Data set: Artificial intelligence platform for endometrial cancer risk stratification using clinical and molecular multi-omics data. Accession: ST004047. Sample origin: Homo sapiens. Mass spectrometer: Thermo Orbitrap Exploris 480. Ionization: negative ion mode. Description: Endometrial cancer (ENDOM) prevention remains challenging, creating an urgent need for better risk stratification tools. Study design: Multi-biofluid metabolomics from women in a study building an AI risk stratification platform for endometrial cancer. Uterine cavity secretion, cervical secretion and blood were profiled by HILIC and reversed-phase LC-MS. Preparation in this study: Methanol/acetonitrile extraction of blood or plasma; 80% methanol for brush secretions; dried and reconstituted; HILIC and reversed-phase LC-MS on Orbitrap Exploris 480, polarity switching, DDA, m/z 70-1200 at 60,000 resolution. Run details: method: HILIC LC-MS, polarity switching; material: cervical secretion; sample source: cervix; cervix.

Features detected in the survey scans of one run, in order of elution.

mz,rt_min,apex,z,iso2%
211.084,5.95,3.6e5,-,-
246.109,5.96,2.8e6,1,-
175.072,5.96,2.4e6,1,-
121.029,5.96,1.8e6,1,-
184.098,5.96,3.1e5,-,-
278.929,5.96,2.2e5,-,-
539.173,5.98,6.1e5,1,86
376.906,5.98,2.2e5,-,-
503.196,5.99,1.6e6,1,64
286.188,5.99,2.7e5,-,-
670.837,5.99,2.3e5,-,-
182.032,6.00,3.9e5,-,-
159.030,6.00,2.8e5,-,-
646.799,6.00,2.4e5,-,-
294.903,6.01,2.0e6,1,18
392.880,6.01,1.9e6,1,26
232.094,6.01,1.1e6,1,-
588.834,6.01,1.0e6,1,49
686.811,6.01,9.3e5,1,55
352.945,6.01,5.4e5,-,-
408.911,6.01,4.6e5,-,-
506.888,6.01,4.5e5,-,-
99.009,6.01,4.4e5,-,-
105.019,6.01,3.8e5,-,-
334.155,6.01,2.8e5,-,-
604.865,6.01,2.7e5,-,-
155.046,6.01,2.6e5,-,-
432.815,6.01,2.4e5,-,-
227.104,6.01,2.4e5,-,-
490.857,6.02,8.4e5,1,37
126.905,6.02,4.9e5,-,-
784.788,6.02,4.3e5,1,65
114.980,6.02,4.2e5,-,-
742.777,6.02,3.6e5,1,58
310.934,6.02,3.5e5,-,-
254.968,6.02,2.6e5,-,-
450.922,6.02,2.5e5,-,-
840.754,6.02,2.4e5,-,-
172.958,6.02,2.3e5,-,-
826.722,6.02,2.3e5,-,-
